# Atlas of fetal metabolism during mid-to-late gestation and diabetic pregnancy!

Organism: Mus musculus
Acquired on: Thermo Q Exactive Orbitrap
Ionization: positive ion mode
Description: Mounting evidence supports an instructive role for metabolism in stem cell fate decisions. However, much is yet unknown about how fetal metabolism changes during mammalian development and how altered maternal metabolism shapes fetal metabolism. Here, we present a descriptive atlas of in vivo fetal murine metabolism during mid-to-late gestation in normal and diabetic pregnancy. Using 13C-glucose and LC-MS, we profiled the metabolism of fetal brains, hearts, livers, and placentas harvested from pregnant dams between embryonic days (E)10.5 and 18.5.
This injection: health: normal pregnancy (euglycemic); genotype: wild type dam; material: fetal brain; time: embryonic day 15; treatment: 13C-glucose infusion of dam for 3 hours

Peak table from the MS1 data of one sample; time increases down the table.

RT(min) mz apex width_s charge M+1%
5.13 182.0474 4.2e4 25 - -
5.13 406.1796 3.9e4 37 - -
5.13 106.0498 3.8e4 31 - -
5.13 191.0542 3.2e4 25 - -
5.13 420.1952 3.2e4 50 - -
5.13 237.1950 2.9e4 50 - -
5.13 246.1324 2.9e4 53 - -
5.13 786.5954 2.6e4 47 - -
5.13 201.0180 2.5e4 28 - -
5.13 365.2049 2.4e4 44 - -
5.13 762.5868 2.4e4 31 - -
5.18 261.1430 2.0e5 31 1 11
5.18 205.0812 1.4e5 31 1 19
5.18 261.0832 7.8e4 19 - -
5.18 176.1274 6.0e4 31 - -
5.18 428.0783 4.9e4 12 - -
5.18 322.0508 4.3e4 28 - -
5.18 199.0627 4.0e4 22 - -
5.18 538.0928 3.5e4 34 - -
5.18 509.1132 3.2e4 25 - -
5.18 450.0933 3.1e4 28 - -
5.18 138.0717 3.1e4 25 - -
5.18 613.1694 2.9e4 16 - -
5.18 208.1897 2.7e4 25 - -
5.18 275.1586 2.6e4 34 - -
5.18 178.0854 2.2e4 28 - -
5.18 226.1062 2.2e4 40 - -
5.18 308.1434 2.1e4 16 - -
5.18 227.0684 2.0e4 40 - -
5.18 192.0858 1.9e4 41 - -
5.23 245.1595 1.9e5 31 1 11
5.23 279.0281 1.1e5 25 - -
5.23 445.0587 9.8e4 31 - -
5.23 645.1034 8.1e4 22 - -
5.23 327.0061 5.9e4 53 - -
5.23 252.1428 5.7e4 81 - -
5.23 431.0626 5.5e4 22 - -
5.23 205.0656 5.3e4 19 - -
5.23 212.0528 5.0e4 41 - -
5.23 483.1170 4.6e4 19 - -
5.23 623.1207 4.4e4 15 - -
5.23 656.1454 4.3e4 28 - -
5.23 527.0500 3.7e4 19 - -
5.23 382.0907 3.6e4 19 - -
5.23 184.0711 3.5e4 31 - -
5.23 634.1631 3.3e4 19 - -
5.23 439.0505 3.2e4 22 - -
5.23 137.0802 3.0e4 34 - -
5.23 101.0597 2.8e4 25 - -
5.23 82.9889 2.2e4 15 - -
5.23 234.0960 1.8e4 31 - -
5.28 371.1558 1.3e5 22 1 17
5.28 239.0069 1.1e5 31 - -
5.28 295.1273 9.8e4 28 - -
5.28 232.0932 6.8e4 19 - -
5.28 162.1117 5.8e4 47 - -
5.28 119.0700 5.8e4 25 - -
5.28 301.0098 5.7e4 31 - -
5.28 197.0575 5.5e4 25 - -
5.28 201.0416 5.0e4 19 - -
5.28 409.0809 4.6e4 19 - -
5.28 200.9754 4.4e4 25 - -
5.28 201.0856 4.4e4 34 - -
5.28 412.1380 4.3e4 19 - -
5.28 501.0536 4.3e4 22 - -
5.28 448.1802 3.5e4 19 - -
5.28 509.0395 3.4e4 19 - -
5.28 165.0304 3.3e4 15 - -
5.28 631.1070 3.2e4 19 - -
5.28 244.0742 2.9e4 22 - -
5.28 512.0969 2.7e4 22 - -
5.28 235.1165 2.6e4 47 - -
5.28 100.1121 2.4e4 50 - -
5.28 146.0264 1.9e4 31 - -
5.28 168.1223 1.6e4 41 - -
5.33 348.1399 1.9e5 19 - -
5.33 164.0910 1.2e5 78 - -
5.33 212.1758 9.8e4 12 - -
5.33 266.1221 9.5e4 28 - -
5.33 204.0856 9.1e4 44 - -
5.33 245.0149 7.4e4 40 - -
5.33 201.0819 5.8e4 28 - -
5.33 466.1171 4.8e4 16 - -
5.33 214.1254 4.1e4 79 - -
5.33 212.0499 3.9e4 22 - -
5.33 232.1168 3.2e4 40 - -
5.33 380.1895 3.2e4 125 - -
5.33 191.1099 3.1e4 43 - -
5.33 238.1272 3.0e4 31 - -
5.33 244.1169 2.5e4 202 - -
5.33 171.1369 2.3e4 40 - -
5.33 306.1643 2.2e4 12 - -
5.33 260.0685 2.1e4 19 - -
5.33 304.2464 2.0e4 34 - -
5.33 249.1076 2.0e4 16 - -
5.33 810.5944 1.9e4 50 - -
5.33 278.1218 1.9e4 19 - -
5.33 122.0808 1.7e4 28 - -
5.33 224.1270 1.6e4 28 - -
5.39 212.0627 1.5e5 28 1 8
5.39 158.0441 1.1e5 22 - -
5.39 359.1827 5.7e4 19 - -
5.39 192.0494 5.3e4 34 - -
5.39 188.1273 5.2e4 44 - -
5.39 111.0551 4.7e4 262 - -
5.39 197.0525 4.6e4 25 - -
5.39 250.1274 4.4e4 25 - -
5.39 212.1356 4.3e4 37 - -
5.39 278.1332 4.1e4 19 - -
5.39 217.1537 3.4e4 22 - -
5.39 529.2163 3.0e4 13 - -
5.39 168.0648 2.1e4 50 - -
5.39 247.1016 2.0e4 22 - -
5.39 404.9829 1.9e4 34 - -
5.39 290.2672 1.7e4 47 - -
5.39 186.0753 1.7e4 34 - -
5.39 281.1118 1.6e4 25 - -
5.44 214.0980 1.6e5 50 1 10
5.44 224.1117 1.6e5 28 - -
5.44 212.1046 1.5e5 50 - -
5.44 212.0124 1.1e5 22 - -
5.44 213.0933 1.1e5 53 - -
5.44 292.1487 9.9e4 16 - -
5.44 212.1109 9.1e4 31 - -
5.44 215.0931 8.5e4 47 - -
5.44 396.1065 7.3e4 16 - -
5.44 312.1637 5.1e4 19 - -
5.44 203.1016 4.5e4 47 - -
5.44 422.1025 4.1e4 16 - -
5.44 245.0887 3.9e4 19 - -
5.44 215.1380 3.4e4 56 - -
5.44 152.0368 2.9e4 22 - -
5.44 238.0733 2.9e4 22 - -
5.44 500.2937 2.6e4 19 - -
5.44 166.1066 2.5e4 40 - -
5.44 247.1276 2.2e4 22 - -
5.44 373.1350 2.1e4 19 - -
5.44 429.2429 2.1e4 28 - -
5.44 435.2060 2.1e4 22 - -
5.44 301.1489 2.1e4 34 - -
5.44 806.5630 1.9e4 34 - -
5.44 148.1157 1.8e4 16 - -
5.44 784.5763 1.8e4 31 - -
5.49 212.0856 1.8e5 37 - -
5.49 356.2160 1.6e5 22 1 16
5.49 130.0463 7.1e4 19 - -
5.49 218.1126 4.8e4 28 - -
5.49 130.0714 4.6e4 16 - -
5.49 339.1745 4.0e4 22 - -
5.49 155.0097 3.8e4 19 - -
5.49 244.0783 3.7e4 47 - -
5.49 182.1015 3.3e4 22 - -
5.49 177.0861 3.0e4 28 - -
5.49 127.0498 2.7e4 28 - -
5.49 334.1742 2.6e4 13 - -
5.49 299.3039 1.4e4 16 - -
5.54 378.1308 2.0e5 25 1 17
5.54 212.0596 1.7e5 56 1 7
5.54 266.0732 1.3e5 28 1 13
5.54 304.1485 8.0e4 19 - -
5.54 217.0671 7.3e4 28 - -
5.54 164.0732 5.2e4 22 - -
5.54 245.0755 4.2e4 22 - -
5.54 212.0774 3.5e4 34 - -
5.54 282.0472 3.4e4 25 - -
5.54 244.1095 3.4e4 19 - -
5.54 319.1118 3.2e4 19 - -
5.54 212.1385 3.0e4 15 - -
5.54 188.0909 2.8e4 37 - -
5.54 457.1876 2.4e4 16 - -
5.54 173.0801 2.1e4 40 - -
5.54 172.0361 1.8e4 19 - -
5.54 277.0839 1.6e4 16 - -
5.54 206.1379 1.6e4 19 - -
5.60 373.1697 1.8e5 16 1 16
5.60 84.0810 1.7e5 22 - -
5.60 194.1014 1.5e5 28 - -
5.60 368.2158 7.1e4 22 - -
5.60 300.1900 6.9e4 19 - -
5.60 131.0829 6.2e4 22 - -
5.60 400.1126 3.6e4 31 - -
5.60 269.1341 3.4e4 12 - -
5.60 235.0913 2.9e4 22 - -
5.60 196.0960 2.9e4 34 - -
5.60 104.0589 2.6e4 37 - -
5.60 384.1772 2.5e4 25 - -
5.60 351.1741 2.4e4 16 - -
5.60 154.9894 2.3e4 37 - -
5.60 196.0626 2.2e4 16 - -
5.60 395.1397 2.0e4 12 - -
5.60 154.0491 1.8e4 16 - -
5.60 288.2014 1.8e4 31 - -
5.65 267.0572 2.0e5 28 - -
5.65 130.0692 1.4e5 25 - -
5.65 212.1254 1.3e5 15 - -
5.65 130.0807 1.1e5 19 - -
5.65 130.0821 9.0e4 25 - -
5.65 130.1258 7.1e4 19 - -
5.65 281.1341 6.7e4 19 - -
5.65 216.1220 5.1e4 28 - -
